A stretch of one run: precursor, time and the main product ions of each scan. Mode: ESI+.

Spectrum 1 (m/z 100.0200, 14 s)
      Peak m/z  Abundance [%]
       58.9331              6
       58.9538             25
       58.9983             95
       59.9409             13
       59.9990              8
       77.0086             82
       78.0094              8
       82.0140            100
       83.0144              7
       95.0190             16

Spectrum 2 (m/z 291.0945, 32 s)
      Peak m/z  Abundance [%]
       54.9025              6
       74.9086              6
       84.0807              8
      159.0278             35
      291.0953            100

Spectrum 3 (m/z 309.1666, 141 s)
      Peak m/z  Abundance [%]
       55.0547             10
       83.0191              8
      101.0597             11
      209.1286            100

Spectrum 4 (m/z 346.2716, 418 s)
      Peak m/z  Abundance [%]
       81.9111              5
      113.0358              5
      346.2742            100

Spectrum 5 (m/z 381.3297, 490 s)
      Peak m/z  Abundance [%]
       80.9480              7
      129.0476             25
      145.0426             30
      381.3300            100

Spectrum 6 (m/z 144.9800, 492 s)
      Peak m/z  Abundance [%]
       62.9294             20
      103.9555             13
      121.9661            100
      144.9821              3

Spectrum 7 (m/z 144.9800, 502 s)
      Peak m/z  Abundance [%]
       62.9295             18
      103.9555             13
      121.9661            100
      144.9821              3

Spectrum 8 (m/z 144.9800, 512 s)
      Peak m/z  Abundance [%]
       62.9294             20
      103.9555             13
      121.9661            100
      144.9821              4

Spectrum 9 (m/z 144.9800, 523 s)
      Peak m/z  Abundance [%]
       62.9294             20
      103.9554             13
      121.9660            100
      144.9819              3

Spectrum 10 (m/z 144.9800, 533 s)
      Peak m/z  Abundance [%]
       62.9294             20
      103.9555             13
      121.9660            100
      144.9820              3

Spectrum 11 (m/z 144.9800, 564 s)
      Peak m/z  Abundance [%]
       62.9294             18
      103.9555             12
      121.9661            100
      144.9821              4

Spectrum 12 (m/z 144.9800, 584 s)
      Peak m/z  Abundance [%]
       62.9294             19
      103.9555             11
      120.9650              3
      121.9661            100
      144.9822              4

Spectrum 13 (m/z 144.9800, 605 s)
      Peak m/z  Abundance [%]
       62.9294             22
      103.9555             11
      121.9661            100
      144.9819              3

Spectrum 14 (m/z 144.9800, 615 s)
      Peak m/z  Abundance [%]
       62.9294             17
      103.9555             12
      121.9661            100
      144.9820              4

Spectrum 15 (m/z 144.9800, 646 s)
      Peak m/z  Abundance [%]
       62.9294             19
      103.9555             14
      121.9661            100
      144.9820              4

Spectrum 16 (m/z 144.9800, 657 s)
      Peak m/z  Abundance [%]
       62.9294             18
      103.9555             13
      121.9661            100
      144.9822              3

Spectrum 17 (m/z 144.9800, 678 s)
      Peak m/z  Abundance [%]
       62.9294             19
      103.9555             12
      121.9661            100
      144.9822              3

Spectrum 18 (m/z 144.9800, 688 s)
      Peak m/z  Abundance [%]
       62.9294             20
      103.9555             12
      121.9661            100
      144.9821              3

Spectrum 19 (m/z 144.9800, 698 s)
      Peak m/z  Abundance [%]
       62.9294             20
      103.9555             13
      121.9660            100
      144.9821              4

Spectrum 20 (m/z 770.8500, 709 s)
      Peak m/z  Abundance [%]
       90.9766             51
      158.9642             54
      226.9515            100
      294.9387              3
      362.9269              9

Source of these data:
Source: Rattus norvegicus
Instrument: Q Exactive
Method: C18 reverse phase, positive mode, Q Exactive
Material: cecum
Setting: site MI
Extract: 50% MeOH
Data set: CMI - SEED - Cecum Metabolomics
